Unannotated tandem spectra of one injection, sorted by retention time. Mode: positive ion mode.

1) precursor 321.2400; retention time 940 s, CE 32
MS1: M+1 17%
57.0705:5.3%
86.0968:3.6%
104.1083:5.5%
184.0756:3.6%
204.8734:3.8%
206.8891:4.7%
220.8727:4.0%
222.8841:6.4%
306.9407:5.1%
321.2437:100.0%

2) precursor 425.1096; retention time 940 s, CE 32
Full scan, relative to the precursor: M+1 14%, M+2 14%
84.0811:6.9%
104.1078:3.4%
252.2687:54.1%
253.2701:12.1%
270.2793:25.5%
271.2806:4.3%
350.2475:4.1%
365.1947:12.6%
406.2698:12.1%
425.1083:100.0%

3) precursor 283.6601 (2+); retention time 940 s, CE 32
104.1071:13.8%
112.9910:10.6%
120.5190:8.0%
129.5246:17.9%
148.5323:76.2%
157.5376:45.3%
184.0735:19.8%
258.6417:19.1%
267.6469:100.0%
268.1486:24.0%

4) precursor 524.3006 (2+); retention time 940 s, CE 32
86.0965:29.5%
104.1071:100.0%
184.0736:94.1%
282.0042:20.3%
314.0298:9.2%
478.3294:37.9%
479.3329:16.1%
496.3419:31.7%
524.3003:11.7%
552.2605:33.0%

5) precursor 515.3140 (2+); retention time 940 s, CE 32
86.0965:11.2%
104.1071:100.0%
105.1107:3.6%
180.9573:3.4%
184.0734:3.3%
313.2743:4.6%
478.3381:10.2%
485.7768:8.6%
515.3139:39.7%
926.5206:3.8%

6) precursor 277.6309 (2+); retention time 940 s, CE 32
57.0702:41.8%
71.0858:24.4%
72.9375:22.6%
95.0859:28.3%
208.8840:45.8%
235.1690:100.0%
240.0995:29.2%
258.0204:38.1%
315.0287:24.2%
316.0242:46.9%

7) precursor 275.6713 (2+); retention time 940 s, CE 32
57.0702:28.5%
71.0857:23.6%
104.1071:30.9%
140.5434:26.9%
149.5489:45.7%
156.5199:22.7%
237.9933:22.0%
256.0034:100.0%
312.0291:49.3%
330.0407:35.5%

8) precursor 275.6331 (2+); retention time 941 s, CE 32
57.0701:39.3%
71.0854:30.5%
85.1013:35.0%
104.1076:39.1%
149.5490:55.7%
156.5187:31.4%
237.9937:50.9%
256.0028:100.0%
266.6300:33.2%
312.0324:61.6%

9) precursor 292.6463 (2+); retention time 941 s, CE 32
57.0701:41.1%
71.0855:34.8%
95.0853:37.8%
104.1068:28.2%
240.0990:44.5%
256.0234:57.6%
258.0060:23.1%
312.0226:34.1%
314.0297:100.0%
315.0288:28.1%

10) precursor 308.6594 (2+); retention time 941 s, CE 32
57.0702:23.5%
71.0857:23.5%
95.0857:20.9%
239.2375:14.0%
240.0997:34.8%
256.0250:49.1%
276.6328:17.1%
312.0160:14.3%
314.0297:100.0%
332.0397:19.7%

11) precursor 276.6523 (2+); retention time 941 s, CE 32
57.0703:95.1%
71.0853:56.6%
81.0702:43.3%
104.1067:50.5%
184.0743:44.6%
235.1702:100.0%
256.0129:92.5%
312.0262:50.7%
314.0277:65.0%
449.1963:50.1%

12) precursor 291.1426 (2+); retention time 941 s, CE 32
57.0703:45.3%
71.0857:40.0%
95.0856:35.2%
104.1069:38.1%
149.5488:53.9%
256.0036:100.0%
266.6279:41.3%
275.6320:57.5%
312.0301:74.0%
330.0397:44.1%

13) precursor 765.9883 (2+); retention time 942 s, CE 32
146.9818:28.0%
184.0731:30.1%
313.2765:21.9%
437.2081:21.9%
439.9181:18.6%
459.2471:90.3%
478.3190:23.0%
518.3222:100.0%
596.8982:23.1%
598.8904:33.8%

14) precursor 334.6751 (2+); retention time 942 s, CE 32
86.0958:54.2%
99.0806:100.0%
104.1069:34.1%
161.0096:49.1%
173.0105:57.3%
184.0719:35.3%
240.0990:30.7%
303.1415:27.6%
478.3297:92.3%
479.3355:31.7%

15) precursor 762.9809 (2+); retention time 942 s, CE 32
184.0737:100.0%
439.9125:98.7%
440.9133:59.7%
459.2469:84.7%
478.3301:44.6%
515.3123:47.8%
518.3167:74.7%
598.8868:54.6%
599.8885:76.4%
600.8943:63.4%

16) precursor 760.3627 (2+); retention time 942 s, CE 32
184.0738:9.7%
405.8741:10.4%
435.9208:10.2%
439.9164:25.7%
453.9272:11.4%
598.8915:100.0%
599.8919:57.0%
600.8929:20.6%
757.8665:13.6%
921.8400:9.7%

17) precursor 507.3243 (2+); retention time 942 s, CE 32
104.1066:23.6%
184.0744:13.2%
194.9485:16.6%
195.9462:35.2%
212.9592:79.2%
213.9566:100.0%
268.9850:41.7%
269.9829:66.2%
451.1830:46.9%
464.1728:13.6%

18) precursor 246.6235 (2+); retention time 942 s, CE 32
136.9310:50.2%
154.9418:32.1%
192.9576:24.9%
201.0167:18.9%
210.9678:30.4%
219.0272:29.4%
233.0441:39.2%
431.1863:18.8%
449.1989:100.0%
450.2011:18.1%

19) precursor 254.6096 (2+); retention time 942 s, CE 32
57.0703:27.0%
71.0857:24.4%
84.9599:41.3%
95.0857:24.6%
195.0003:25.5%
195.9478:26.5%
213.9572:100.0%
222.9942:22.5%
226.9412:23.1%
269.9825:28.6%

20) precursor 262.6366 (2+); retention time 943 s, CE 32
136.9312:23.9%
154.9416:19.1%
172.9521:6.1%
192.9574:14.3%
210.9678:17.8%
228.9773:6.0%
431.1876:18.8%
449.1975:100.0%
450.2009:18.0%
463.2133:7.1%

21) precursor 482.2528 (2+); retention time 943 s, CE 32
69.0700:6.6%
95.0858:7.6%
213.9495:6.6%
215.9567:11.6%
271.9829:28.2%
313.2728:23.3%
339.2898:27.9%
340.2927:100.0%
341.2955:64.7%
510.2137:16.7%

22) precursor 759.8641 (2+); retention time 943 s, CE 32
405.8744:11.7%
435.9213:11.0%
439.9165:21.3%
453.9276:11.5%
596.8980:17.1%
597.9001:8.5%
598.8913:100.0%
599.8924:28.8%
757.8663:16.8%
920.8369:10.9%

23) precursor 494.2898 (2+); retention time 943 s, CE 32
104.1072:77.9%
184.0732:43.5%
306.9070:32.9%
313.2749:31.1%
339.2892:100.0%
449.1959:57.7%
451.9039:20.7%
463.7611:29.1%
472.7710:41.8%
588.1801:33.2%

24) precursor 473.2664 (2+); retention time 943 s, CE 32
170.9143:53.6%
208.9275:46.0%
226.9423:60.9%
290.9362:55.0%
449.1937:100.0%
491.1845:44.8%
585.1925:57.1%
642.1025:39.6%
823.4035:95.8%
841.4310:58.3%

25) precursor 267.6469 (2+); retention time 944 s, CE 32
95.0854:27.2%
109.1009:23.4%
148.5324:36.8%
157.5374:37.7%
195.9451:36.1%
213.9563:100.0%
226.9398:26.3%
267.6450:20.5%
269.9825:34.9%
473.1741:20.8%

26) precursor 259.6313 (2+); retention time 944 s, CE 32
136.9315:45.8%
154.9413:25.6%
192.9566:18.7%
210.9675:26.5%
213.9594:20.7%
215.0403:52.0%
245.0502:57.7%
457.2029:46.4%
475.2133:100.0%
476.2148:21.3%

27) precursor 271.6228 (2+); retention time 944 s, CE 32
57.0701:9.9%
95.0858:7.0%
185.9455:20.5%
213.9408:61.1%
215.9568:100.0%
218.8895:8.6%
224.9528:7.9%
228.9398:11.4%
239.9574:10.5%
269.9703:13.7%

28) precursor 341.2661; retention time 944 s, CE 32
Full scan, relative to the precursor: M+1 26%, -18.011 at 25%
69.0695:0.8%
83.0851:0.6%
95.0848:0.6%
341.2660:100.0%

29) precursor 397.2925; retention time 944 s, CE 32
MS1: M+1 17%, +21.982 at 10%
80.9486:2.2%
295.7711:1.5%
397.2943:100.0%

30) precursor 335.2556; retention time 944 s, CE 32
80.9480:2.1%
86.0956:1.8%
91.0542:2.0%
187.2027:1.8%
216.8731:2.8%
218.8879:2.7%
257.0661:2.0%
303.1443:4.0%
303.2275:2.3%
335.2568:100.0%

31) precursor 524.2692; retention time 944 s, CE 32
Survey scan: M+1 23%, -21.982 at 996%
124.9376:39.8%
142.9477:9.3%
167.9798:51.9%
176.9943:2.8%
184.0726:6.0%
185.9902:21.0%
221.9634:6.5%
463.2195:19.5%
481.2324:12.8%
524.2716:100.0%

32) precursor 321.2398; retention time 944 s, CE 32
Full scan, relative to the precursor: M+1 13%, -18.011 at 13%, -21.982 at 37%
80.9477:2.8%
184.1349:2.2%
204.8738:4.4%
206.8897:5.7%
220.8727:3.9%
222.8825:6.9%
289.1773:3.2%
302.8102:2.8%
306.9391:7.5%
321.2438:100.0%

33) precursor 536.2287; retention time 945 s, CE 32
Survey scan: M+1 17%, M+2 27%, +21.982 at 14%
80.9478:10.4%
209.0820:7.1%
213.9408:25.0%
215.9564:46.7%
228.9402:20.4%
271.9821:100.0%
321.0070:8.6%
335.0117:6.8%
339.2934:7.6%
475.1756:37.7%

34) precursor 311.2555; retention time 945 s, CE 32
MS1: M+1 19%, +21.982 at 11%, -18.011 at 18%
57.0702:1.1%
73.0469:1.1%
80.9476:2.2%
95.0857:1.7%
107.0532:1.4%
218.8671:1.5%
220.8855:1.0%
225.0428:3.5%
241.0374:1.2%
311.2524:100.0%

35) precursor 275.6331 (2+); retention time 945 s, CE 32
80.9473:50.6%
187.0983:44.8%
202.8749:64.6%
203.8784:57.2%
204.8752:48.7%
214.9682:66.7%
218.8716:50.8%
220.8826:100.0%
222.8838:82.7%
256.0029:53.4%

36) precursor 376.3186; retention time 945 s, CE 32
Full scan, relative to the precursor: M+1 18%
80.9479:1.6%
92.0790:0.9%
339.4038:1.4%
348.4116:1.6%
376.3196:100.0%

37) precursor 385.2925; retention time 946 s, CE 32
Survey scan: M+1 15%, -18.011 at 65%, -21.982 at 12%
80.9479:1.0%
385.2924:100.0%

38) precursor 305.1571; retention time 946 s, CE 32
67.9351:11.2%
201.8647:10.2%
202.8731:29.6%
203.8794:8.7%
218.8685:39.9%
219.8746:14.3%
220.8839:45.0%
234.8988:6.8%
290.9631:12.1%
305.1582:100.0%

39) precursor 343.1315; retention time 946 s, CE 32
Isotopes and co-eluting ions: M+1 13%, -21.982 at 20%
79.0419:2.2%
80.9467:3.4%
139.0016:3.2%
157.0119:2.9%
216.9414:2.5%
240.2322:7.2%
283.2620:3.3%
294.9552:4.8%
343.1282:100.0%

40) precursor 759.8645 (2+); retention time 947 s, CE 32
405.8750:10.7%
435.9207:10.8%
439.9157:23.1%
453.9294:10.5%
596.8969:16.2%
597.9020:8.0%
598.8909:100.0%
599.8917:30.5%
757.8663:16.8%
920.8391:11.5%

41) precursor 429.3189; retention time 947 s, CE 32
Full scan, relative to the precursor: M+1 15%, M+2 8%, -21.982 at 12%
80.9481:0.6%
169.1207:0.9%
184.0750:0.8%
189.0168:0.7%
301.1427:1.7%
317.1376:2.2%
404.3093:0.7%
413.3115:0.6%
429.3250:100.0%

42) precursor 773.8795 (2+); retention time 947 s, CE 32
439.9154:49.4%
584.9052:25.6%
596.8963:15.5%
598.8904:100.0%
599.8892:33.6%
612.8934:15.3%
757.8619:42.2%
758.8686:21.2%
916.8463:24.4%
917.8327:15.1%

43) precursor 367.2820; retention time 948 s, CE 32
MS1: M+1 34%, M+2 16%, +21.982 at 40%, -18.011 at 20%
69.0688:2.4%
80.9475:5.3%
95.0851:2.4%
141.1306:1.8%
170.1021:2.1%
338.9368:3.2%
367.2854:100.0%

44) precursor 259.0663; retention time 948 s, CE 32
80.9478:14.1%
84.9596:9.5%
167.0194:9.6%
185.0293:29.6%
197.0295:13.3%
212.9458:17.5%
215.0397:87.6%
218.8690:13.9%
227.0531:8.2%
245.0504:100.0%

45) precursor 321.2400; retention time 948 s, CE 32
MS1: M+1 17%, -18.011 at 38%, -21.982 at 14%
80.9479:7.4%
188.8773:3.5%
204.8735:9.5%
206.8895:7.7%
218.8785:3.2%
220.8711:6.6%
221.8840:3.1%
222.8838:8.5%
306.9444:10.3%
321.2445:100.0%

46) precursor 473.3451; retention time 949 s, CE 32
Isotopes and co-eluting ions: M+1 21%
80.9479:1.8%
216.0946:1.0%
473.3460:100.0%

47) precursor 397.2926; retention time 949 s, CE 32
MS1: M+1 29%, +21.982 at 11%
59.9431:29.5%
80.9479:100.0%
81.0708:40.7%
106.9979:30.3%

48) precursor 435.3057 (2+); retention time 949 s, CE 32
80.9485:4.8%
86.0964:10.2%
181.0537:4.2%
184.0735:100.0%
256.0026:10.7%
264.2677:24.3%
321.1230:6.9%
425.8026:25.6%
426.3026:12.1%
426.8015:10.4%

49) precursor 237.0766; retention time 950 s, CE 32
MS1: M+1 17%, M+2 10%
73.0466:16.4%
80.9475:16.2%
99.0795:17.9%
149.0573:18.6%
180.9255:10.4%
195.9120:11.9%
196.9211:10.9%
208.0698:20.3%
223.9917:10.8%
224.0642:100.0%

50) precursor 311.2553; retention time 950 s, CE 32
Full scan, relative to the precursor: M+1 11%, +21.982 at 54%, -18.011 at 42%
69.0698:79.2%
73.0469:70.5%
80.9478:64.9%
81.0699:71.6%
86.0958:65.0%
95.0859:97.8%
225.0440:100.0%
252.9581:64.8%
279.2346:91.6%
297.1681:64.5%

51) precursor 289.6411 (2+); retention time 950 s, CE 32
69.0700:14.4%
86.0964:26.1%
88.0757:13.8%
104.1070:33.2%
106.0864:25.8%
125.0007:13.2%
184.0739:37.7%
240.0995:100.0%
256.0242:18.7%
314.0300:26.3%

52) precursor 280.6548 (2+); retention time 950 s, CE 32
104.1072:23.3%
112.9911:14.9%
129.5244:25.1%
148.5323:89.1%
157.5377:64.6%
184.0735:29.1%
240.0995:15.6%
271.6497:19.7%
280.6548:100.0%
321.2097:12.1%

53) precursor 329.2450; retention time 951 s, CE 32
80.9484:9.7%
82.9451:6.3%
98.9842:100.0%
174.9929:17.0%
176.9895:9.0%
208.8835:6.5%
282.9416:6.4%
294.9595:7.4%
302.8213:6.0%
329.2476:93.6%

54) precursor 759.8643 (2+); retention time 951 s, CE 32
405.8755:11.6%
435.9219:10.4%
439.9151:24.7%
453.9295:12.5%
596.8957:16.7%
597.9034:8.6%
598.8906:100.0%
599.8909:30.3%
757.8668:19.3%
920.8378:11.9%

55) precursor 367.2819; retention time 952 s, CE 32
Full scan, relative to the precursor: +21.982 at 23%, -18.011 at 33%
158.8790:4.2%
302.8005:5.1%
309.1132:5.4%
338.9321:14.2%
367.2850:100.0%

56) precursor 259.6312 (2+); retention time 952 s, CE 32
136.9313:34.5%
154.9417:21.3%
192.9569:15.6%
210.9683:25.8%
215.0401:54.9%
245.0502:63.6%
321.2098:15.8%
457.2014:41.6%
475.2136:100.0%
476.2150:19.3%

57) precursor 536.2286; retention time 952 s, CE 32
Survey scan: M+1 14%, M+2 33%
185.9463:6.9%
213.9409:32.6%
215.9567:50.5%
228.9407:23.1%
269.9684:9.1%
271.9829:100.0%
321.0028:9.7%
335.0206:8.0%
475.1757:48.3%
536.2206:22.2%

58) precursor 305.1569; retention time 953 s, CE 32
67.9352:11.1%
201.8662:12.2%
202.8736:31.1%
203.8813:9.4%
218.8686:36.7%
219.8743:12.8%
220.8840:47.6%
234.9012:8.3%
290.9638:14.1%
305.1578:100.0%

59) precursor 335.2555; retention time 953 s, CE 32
81.0693:4.5%
91.0547:5.4%
95.0854:6.3%
216.8753:5.8%
288.9641:5.8%
300.2678:5.1%
303.1400:15.6%
303.2262:6.1%
335.2600:100.0%

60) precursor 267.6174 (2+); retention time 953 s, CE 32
57.0701:22.1%
81.0701:23.1%
95.0858:41.8%
106.9636:21.5%
195.9448:37.8%
213.9565:100.0%
226.9401:45.6%
269.9831:39.7%
473.1785:50.1%
491.1862:22.9%

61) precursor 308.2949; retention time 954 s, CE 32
72.9376:6.6%
80.9477:3.3%
84.9379:3.3%
190.8735:6.8%
206.8690:4.1%
208.8834:14.6%
224.8770:3.3%
262.8983:6.0%
294.9598:3.8%
308.2969:100.0%

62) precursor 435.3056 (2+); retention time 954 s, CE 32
86.0967:12.7%
184.0736:100.0%
256.0027:11.6%
264.2707:24.2%
265.2726:6.8%
321.1228:5.6%
425.8007:32.8%
426.3008:13.9%
426.7991:13.4%
668.5329:4.7%

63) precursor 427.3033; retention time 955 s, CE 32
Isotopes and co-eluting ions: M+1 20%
80.9474:0.8%
86.0965:0.9%
162.9490:1.3%
167.1057:0.8%
184.0767:1.7%
264.2716:0.8%
301.1415:0.7%
315.1217:2.7%
417.8182:3.0%
427.3087:100.0%

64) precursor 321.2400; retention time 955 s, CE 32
80.9477:4.2%
203.8752:3.3%
204.8719:7.8%
206.8883:6.4%
220.8715:3.2%
221.8849:3.6%
222.8838:7.5%
289.1807:6.0%
306.9416:8.8%
321.2448:100.0%

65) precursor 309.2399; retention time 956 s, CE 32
72.9378:49.7%
84.9379:19.2%
190.8725:48.2%
191.8794:19.5%
206.8685:31.6%
208.8838:100.0%
224.8790:19.5%
236.8804:27.8%
262.8953:35.9%
294.9576:37.5%

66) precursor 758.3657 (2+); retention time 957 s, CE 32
405.8749:13.6%
435.9226:11.8%
439.9172:30.9%
453.9299:13.1%
596.8960:51.2%
598.8911:100.0%
599.8916:39.4%
916.8376:12.6%
917.8406:17.7%
918.8394:16.3%

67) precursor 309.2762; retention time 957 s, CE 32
72.9371:12.5%
80.9477:6.1%
190.8715:12.1%
191.8796:5.6%
206.8692:9.6%
208.8841:22.8%
224.8801:6.7%
262.8916:11.8%
294.9615:13.2%
309.2764:100.0%

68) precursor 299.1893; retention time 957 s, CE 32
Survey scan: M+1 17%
56.9652:3.7%
267.1633:26.6%
285.1739:100.0%
299.1904:11.2%

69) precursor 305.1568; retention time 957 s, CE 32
67.9351:14.0%
201.8658:14.3%
202.8734:34.9%
203.8795:11.6%
218.8686:41.8%
219.8755:14.2%
220.8840:53.6%
234.9002:8.5%
290.9623:13.8%
305.1592:100.0%

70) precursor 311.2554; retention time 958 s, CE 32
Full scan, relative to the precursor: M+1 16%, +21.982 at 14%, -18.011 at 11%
57.0706:1.5%
69.0705:1.3%
83.0862:1.3%
95.0861:2.3%
109.1019:1.5%
121.1022:1.3%
225.0475:2.0%
228.9412:1.3%
241.0411:1.3%
311.2523:100.0%

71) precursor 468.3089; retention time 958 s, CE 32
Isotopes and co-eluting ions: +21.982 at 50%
266.2805:25.2%
267.2864:26.5%
327.2909:100.0%
374.8175:18.6%

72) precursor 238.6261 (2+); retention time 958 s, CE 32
136.9319:50.5%
154.9423:33.1%
172.9533:13.0%
210.9698:11.5%
224.0642:19.3%
224.9545:12.5%
225.0412:25.3%
415.1905:30.2%
433.2029:100.0%
434.2091:16.2%

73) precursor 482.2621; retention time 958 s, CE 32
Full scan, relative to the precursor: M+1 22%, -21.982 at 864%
62.9819:5.1%
104.1072:3.4%
124.9377:20.4%
167.9799:61.2%
182.9790:2.5%
185.9900:2.9%
204.0015:3.1%
421.2092:100.0%
439.2203:3.4%
482.2603:65.4%

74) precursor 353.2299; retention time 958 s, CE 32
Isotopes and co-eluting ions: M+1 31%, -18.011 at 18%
80.9479:33.3%
82.0034:31.3%
95.0863:39.1%
181.0834:33.2%
195.1001:96.6%
266.9856:42.6%
306.9466:81.6%
324.9531:100.0%

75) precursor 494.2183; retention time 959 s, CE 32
185.9457:9.6%
210.9301:9.8%
213.9406:29.5%
215.9562:11.1%
228.9407:79.9%
238.9617:13.5%
250.9613:24.1%
264.9767:14.6%
269.9669:14.1%
494.2164:100.0%

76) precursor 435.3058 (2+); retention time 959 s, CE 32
86.0966:13.2%
125.0003:5.1%
184.0735:100.0%
256.0028:7.9%
264.2690:23.9%
265.2764:4.9%
425.8012:33.2%
426.3039:15.0%
426.7979:15.0%
435.3057:18.3%

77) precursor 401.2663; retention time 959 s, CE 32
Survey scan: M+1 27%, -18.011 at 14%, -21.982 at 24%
161.0143:9.5%
311.2935:28.3%
312.2975:15.3%
401.2616:100.0%

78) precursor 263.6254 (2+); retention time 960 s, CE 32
57.0702:32.3%
72.9371:33.7%
81.0698:34.5%
109.1005:32.5%
181.0522:37.0%
208.8811:35.6%
226.4553:33.5%
226.9430:43.7%
229.9380:37.7%
450.1719:100.0%

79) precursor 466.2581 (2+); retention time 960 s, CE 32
198.0525:47.0%
226.0146:42.5%
266.2851:81.4%
284.2989:34.2%
364.9370:34.2%
407.9766:36.9%
434.2016:71.2%
438.3000:39.8%
494.2193:100.0%
495.2224:36.9%

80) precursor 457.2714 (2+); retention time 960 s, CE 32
189.0151:58.9%
266.2819:45.6%
284.2940:100.0%
301.1366:98.8%
313.1023:74.2%
367.3577:71.6%
412.8691:46.7%
425.2255:77.9%
433.1986:43.2%
442.9093:47.9%

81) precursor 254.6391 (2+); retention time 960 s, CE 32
80.9479:34.2%
84.9600:27.6%
136.9311:26.5%
154.9421:17.8%
208.9782:16.4%
222.9965:21.3%
241.0391:18.1%
415.1936:26.8%
433.2027:100.0%
434.2055:18.2%

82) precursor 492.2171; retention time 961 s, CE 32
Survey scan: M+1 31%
176.9939:36.9%
195.0030:100.0%
195.9466:39.3%
213.9568:34.1%
221.9616:27.3%
238.0473:44.2%
417.2364:38.3%
448.2527:48.2%
449.2721:71.3%
492.2196:62.3%

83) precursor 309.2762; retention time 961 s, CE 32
72.9373:16.2%
80.9475:7.1%
190.8736:15.5%
191.8786:7.4%
206.8693:11.4%
208.8831:42.1%
236.8783:9.1%
262.8947:16.6%
294.9566:10.9%
309.2760:100.0%

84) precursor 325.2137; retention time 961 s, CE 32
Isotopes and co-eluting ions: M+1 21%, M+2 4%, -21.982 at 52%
80.9481:43.2%
202.8735:100.0%
203.8791:23.3%
218.8675:58.2%
220.8835:90.0%
278.9406:38.7%
290.9631:52.7%
296.9521:90.3%
308.9714:54.7%
314.9622:49.4%

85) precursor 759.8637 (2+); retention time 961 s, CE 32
405.8730:10.5%
435.9220:10.3%
439.9160:26.5%
453.9299:10.7%
596.8978:16.3%
597.9029:8.6%
598.8912:100.0%
599.8930:31.4%
757.8664:21.1%
920.8331:12.5%

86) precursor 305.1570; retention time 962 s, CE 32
67.9349:9.2%
201.8652:10.9%
202.8731:27.3%
203.8790:7.2%
218.8682:36.5%
219.8760:12.8%
220.8840:47.7%
234.9001:7.4%
290.9626:12.5%
305.1582:100.0%

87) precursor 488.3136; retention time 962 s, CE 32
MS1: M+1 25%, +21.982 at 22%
80.9477:83.9%
82.9453:45.5%
211.0883:43.9%
316.2990:91.1%
334.3099:100.0%
470.2890:64.7%

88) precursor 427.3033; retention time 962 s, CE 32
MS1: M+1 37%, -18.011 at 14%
188.9445:1.6%
189.0162:0.6%
301.1410:1.2%
315.1195:0.7%
427.3052:100.0%

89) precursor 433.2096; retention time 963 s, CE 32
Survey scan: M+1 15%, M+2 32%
134.9589:9.2%
148.9742:13.4%
150.9900:33.5%
166.9849:30.4%
194.9799:100.0%
209.0831:11.1%
233.0336:11.3%
247.0476:9.4%
313.2735:11.1%
387.2041:20.7%

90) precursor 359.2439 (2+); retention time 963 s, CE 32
57.0701:55.9%
71.0856:48.1%
85.1012:33.4%
95.0855:44.3%
109.1014:23.6%
208.9955:37.9%
239.2367:24.8%
240.1292:78.3%
241.0217:100.0%
405.2146:51.6%

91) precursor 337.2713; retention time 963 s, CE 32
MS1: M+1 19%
63.0415:9.9%
81.0523:21.3%
99.0629:100.0%
202.8741:13.0%
218.8673:19.9%
220.8828:10.2%
263.2562:18.7%
290.9650:11.1%
308.9817:8.4%

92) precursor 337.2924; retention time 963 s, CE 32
63.0417:11.0%
81.0525:20.9%
99.0629:100.0%
202.8726:12.3%
218.8666:16.2%
220.8837:11.2%
263.2556:19.1%
290.9677:8.6%
308.9731:8.0%

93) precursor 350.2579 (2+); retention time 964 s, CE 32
57.0702:8.8%
112.0282:100.0%
131.0017:14.9%
223.0490:22.0%
231.1431:68.6%
231.6446:12.2%
295.1938:7.4%
313.2045:12.2%
350.2588:59.0%
387.2419:10.3%

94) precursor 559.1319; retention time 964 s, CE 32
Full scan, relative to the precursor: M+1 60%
66.0792:4.7%
80.9480:11.1%
90.1115:5.3%
247.0455:7.2%
313.2734:10.1%
536.6487:6.1%
559.1292:100.0%

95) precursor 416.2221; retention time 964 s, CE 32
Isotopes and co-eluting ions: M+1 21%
55.9347:23.6%
72.9372:23.9%
90.9479:20.1%
113.9766:11.4%
128.9638:12.6%
295.1948:14.2%
296.1978:46.6%
313.2055:27.7%
314.2085:100.0%
370.2348:19.6%

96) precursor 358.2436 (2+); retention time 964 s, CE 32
57.0701:48.5%
71.0856:36.6%
85.1010:29.8%
95.0854:36.0%
164.9852:43.2%
238.0252:26.7%
239.0218:54.4%
311.1665:43.2%
403.2141:100.0%
459.2469:26.6%

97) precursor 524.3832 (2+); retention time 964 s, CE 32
95.0853:27.1%
109.1013:21.1%
239.2365:29.3%
240.1297:79.8%
241.0220:61.5%
359.2447:100.0%
359.7428:36.3%
403.2115:21.2%
405.2148:31.1%
479.2543:24.8%

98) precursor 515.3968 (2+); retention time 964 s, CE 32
112.0282:51.2%
131.0021:6.5%
223.0488:12.1%
231.1432:41.3%
231.6466:7.0%
295.1922:5.6%
313.2087:4.8%
350.2576:100.0%
350.7592:25.6%
387.2395:6.6%

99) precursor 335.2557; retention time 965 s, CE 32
91.0534:1.1%
95.0824:0.8%
245.0997:0.8%
303.1430:1.8%
303.2221:0.7%
335.2561:100.0%

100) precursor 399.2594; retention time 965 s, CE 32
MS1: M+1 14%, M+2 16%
133.0348:11.2%
161.0296:100.0%
315.2374:2.1%
385.2238:2.5%
399.2579:24.2%

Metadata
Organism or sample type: Homo sapiens
Instrument: Thermo Q Exactive HF-X Orbitrap
Preparation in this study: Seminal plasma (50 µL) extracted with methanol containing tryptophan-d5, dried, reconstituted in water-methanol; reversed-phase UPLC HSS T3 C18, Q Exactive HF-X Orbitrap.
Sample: clinical group: low semen quality; birth outcome: Live birth; material: seminal plasma; seminal quality: LSQ
Data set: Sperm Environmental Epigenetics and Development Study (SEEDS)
